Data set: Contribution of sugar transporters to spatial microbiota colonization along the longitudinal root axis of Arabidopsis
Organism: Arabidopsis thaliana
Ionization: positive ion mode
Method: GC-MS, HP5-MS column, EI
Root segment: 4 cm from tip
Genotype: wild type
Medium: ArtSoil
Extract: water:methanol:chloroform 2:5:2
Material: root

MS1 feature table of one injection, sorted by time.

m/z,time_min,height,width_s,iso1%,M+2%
133.019,15.80,4.4e3,3,-,-
327.281,15.80,3.6e3,2,34,-
207.061,15.80,3.2e3,3,-,-
307.162,15.80,3.0e3,4,-,-
193.077,15.80,3.5e3,2,-,-
122.100,15.82,8.7e3,2,-,-
136.116,15.82,7.3e3,2,-,-
69.072,15.82,6.3e3,3,-,-
67.056,15.82,4.6e3,7,-,-
83.086,15.82,3.9e3,2,-,-
80.051,15.82,3.7e3,10,-,-
150.133,15.82,3.6e3,2,-,-
81.072,15.82,3.1e3,7,-,-
100.026,15.82,8.3e3,3,-,-
189.092,15.83,2.3e4,3,18,-
359.152,15.83,1.0e4,2,32,-
101.051,15.83,4.2e3,2,-,-
374.175,15.83,8.5e3,2,29,-
173.064,15.83,5.0e3,2,-,-
261.112,15.84,4.2e3,1,-,-
321.145,15.86,4.1e3,1,-,-
257.117,15.87,2.2e4,2,-,-
186.077,15.87,1.9e4,2,-,-
232.123,15.87,1.4e4,2,-,-
102.049,15.87,1.4e4,2,-,-
213.091,15.87,1.3e4,2,-,-
170.053,15.87,1.1e4,2,-,-
171.062,15.87,1.0e4,2,-,-
188.092,15.87,7.9e3,2,-,-
127.044,15.87,6.3e3,2,-,-
241.090,15.87,6.0e3,2,-,-
187.076,15.87,5.5e3,2,-,-
230.113,15.87,5.4e3,1,-,-
229.104,15.87,5.2e3,1,-,-
200.070,15.87,4.3e3,2,-,-
173.059,15.87,4.1e3,2,-,-
153.051,15.87,4.0e3,2,-,-
211.073,15.87,3.5e3,2,-,-
126.036,15.87,3.5e3,1,-,-
146.057,15.87,3.1e3,1,-,-
130.069,15.87,2.9e4,2,-,-
202.076,15.87,2.4e4,2,-,-
158.065,15.87,2.2e4,2,-,-
131.065,15.87,2.1e4,1,-,-
132.062,15.87,1.4e4,2,-,-
89.043,15.87,1.2e4,2,-,-
84.030,15.87,1.2e4,2,11,-
128.055,15.87,1.1e4,2,-,-
115.053,15.87,9.2e3,2,-,-
77.034,15.87,8.9e3,1,-,-
142.062,15.87,8.8e3,1,-,-
185.075,15.87,8.8e3,2,-,-
101.043,15.87,7.3e3,3,-,-
116.054,15.87,7.3e3,2,-,-
216.093,15.87,7.1e3,2,-,-
261.119,15.87,6.9e3,1,-,-
133.042,15.87,6.8e3,3,-,-
215.099,15.87,6.4e3,3,-,-
203.084,15.87,6.0e3,2,-,-
145.055,15.87,6.0e3,1,-,-
114.040,15.87,5.7e3,2,-,-
172.051,15.87,5.5e3,1,-,-
184.062,15.87,5.2e3,2,-,-
144.052,15.87,4.8e3,2,-,-
63.025,15.87,4.2e3,2,-,-
155.066,15.87,3.9e3,2,-,-
88.031,15.87,3.6e3,2,-,-
231.116,15.87,3.5e3,4,-,-
225.090,15.87,3.2e3,2,-,-
214.091,15.87,3.1e3,2,-,-
199.076,15.87,3.0e3,2,-,-
78.034,15.87,5.6e3,1,-,-
119.038,15.87,3.3e3,5,-,-
233.059,15.88,3.4e3,1,-,-
221.092,15.88,4.3e3,7,-,-
439.217,15.88,4.1e3,13,-,-
383.166,15.89,7.1e3,2,-,-
384.167,15.89,3.0e3,2,-,-
290.134,15.90,7.5e3,2,-,-
133.054,15.90,6.3e3,1,-,-
438.220,15.91,7.1e3,12,-,-
220.111,15.92,6.4e3,3,-,-
382.181,15.92,3.1e3,2,-,-
308.160,15.92,2.1e4,1,33,13
437.218,15.92,1.8e4,12,-,-
146.066,15.92,1.0e4,2,-,-
347.163,15.92,5.3e3,10,-,-
100.059,15.92,4.0e3,2,-,-
118.047,15.93,3.6e3,2,-,-
91.057,15.93,3.4e3,12,-,-
243.128,15.93,1.3e4,1,22,-
257.111,15.93,7.5e3,6,-,-
364.152,15.93,3.5e3,2,-,-
338.147,15.94,8.4e3,1,25,13
324.135,15.94,6.5e3,5,-,-
323.137,15.94,1.3e4,3,-,-
293.077,15.94,3.9e3,2,27,-
466.204,15.96,6.8e3,5,40,-
250.092,15.96,3.8e3,5,-,-
262.096,15.96,1.9e4,5,-,-
351.142,15.96,9.3e3,4,28,19
233.061,15.96,7.9e3,4,-,-
263.097,15.96,6.2e3,5,-,-
307.165,15.97,1.5e4,5,-,-
261.089,15.97,1.1e4,5,-,-
277.156,15.97,8.9e3,5,32,-
376.151,15.97,5.3e3,6,-,-
158.027,15.97,3.2e3,6,-,-
248.080,15.97,5.2e3,5,-,-
207.079,15.97,1.4e4,5,-,-
308.162,15.97,4.9e3,2,-,-
161.054,15.97,3.3e3,5,-,-
208.076,15.97,3.2e3,2,-,-
306.158,15.98,1.0e4,5,-,-
163.100,15.98,8.5e3,5,-,-
291.136,15.98,6.9e3,7,-,-
129.040,15.98,2.9e4,5,-,-
117.041,15.98,2.8e4,5,12,18
305.152,15.98,1.8e4,3,-,-
157.073,15.98,1.8e4,5,-,-
133.050,15.98,1.6e4,5,-,-
249.088,15.98,1.4e4,4,-,-
163.095,15.98,8.5e3,2,20,-
345.150,15.98,7.8e3,5,36,-
230.120,15.98,5.7e3,5,-,-
287.105,15.98,5.3e3,4,27,-
173.052,15.98,4.9e3,5,-,-
159.066,15.98,4.5e3,2,-,-
150.058,15.98,4.3e3,7,-,-
453.194,15.98,4.0e3,3,37,-
377.155,15.98,3.5e3,3,-,-
151.047,15.98,3.3e3,1,-,-
158.072,15.98,3.2e3,6,-,-
101.009,15.98,3.0e3,2,-,-
189.083,15.98,2.9e4,2,21,-
331.169,15.98,2.4e4,2,-,-
133.018,15.98,1.6e4,5,-,-
332.173,15.98,1.3e4,2,-,-
229.115,15.98,1.3e4,3,-,-
143.058,15.98,1.2e4,2,-,-
221.092,15.98,1.2e4,3,-,-
231.101,15.98,1.2e4,1,-,-
245.118,15.98,9.6e3,2,-,-
220.097,15.98,9.4e3,1,-,-
159.035,15.98,6.8e3,1,19,-
333.171,15.98,6.5e3,2,-,-
130.073,15.98,5.8e3,2,-,-
69.033,15.98,5.7e3,2,-,-
241.115,15.98,4.6e3,1,-,-
81.036,15.98,4.3e3,2,-,-
145.021,15.98,4.2e3,3,-,-
317.153,15.98,4.1e3,2,-,-
183.056,15.98,3.8e3,1,-,-
255.098,15.98,3.7e3,1,-,-
293.138,15.98,3.7e3,2,-,-
222.091,15.98,3.6e3,2,-,-
153.077,15.98,3.4e3,2,-,-
113.045,15.98,3.0e3,3,-,-
203.098,15.99,1.0e4,2,-,-
227.131,15.99,3.5e3,1,-,-
242.119,15.99,3.0e3,2,-,-
288.116,16.03,3.3e3,2,-,-
245.112,16.10,5.5e3,2,28,15
206.103,16.11,6.0e3,2,-,-
190.088,16.11,5.5e3,2,-,-
345.158,16.11,4.3e3,2,31,-
304.144,16.11,4.2e3,2,-,-
309.152,16.11,3.5e3,2,-,-
81.036,16.11,3.2e3,2,-,-
507.243,16.12,2.8e4,2,45,27
103.060,16.12,2.7e4,2,11,-
291.136,16.12,2.7e4,2,-,-
131.040,16.12,2.3e4,2,14,-
393.189,16.12,2.3e4,2,40,-
205.105,16.12,1.6e4,2,-,-
321.156,16.12,1.5e4,2,-,-
129.041,16.12,1.5e4,2,-,-
293.148,16.12,1.3e4,2,29,-
189.082,16.12,1.3e4,2,-,-
441.177,16.12,1.3e4,2,44,23
419.204,16.12,1.2e4,2,38,21
343.168,16.12,1.2e4,2,35,-
143.057,16.12,1.2e4,2,15,-
243.131,16.12,1.1e4,2,24,-
292.138,16.12,9.4e3,2,-,-
157.072,16.12,7.3e3,2,19,-
177.081,16.12,6.9e3,2,22,-
612.321,16.12,6.9e3,2,57,39
230.121,16.12,5.8e3,2,-,-
215.099,16.12,5.3e3,2,-,-
150.058,16.12,5.3e3,2,-,-
317.150,16.12,5.0e3,2,-,-
130.074,16.12,5.0e3,2,-,-
203.096,16.12,4.7e3,2,-,-
417.190,16.12,4.6e3,2,41,-
117.037,16.12,4.3e3,3,17,54
161.086,16.12,4.2e3,2,20,42
271.126,16.12,3.9e3,2,-,-
151.046,16.12,3.5e3,3,-,-
231.111,16.12,3.1e3,1,-,-
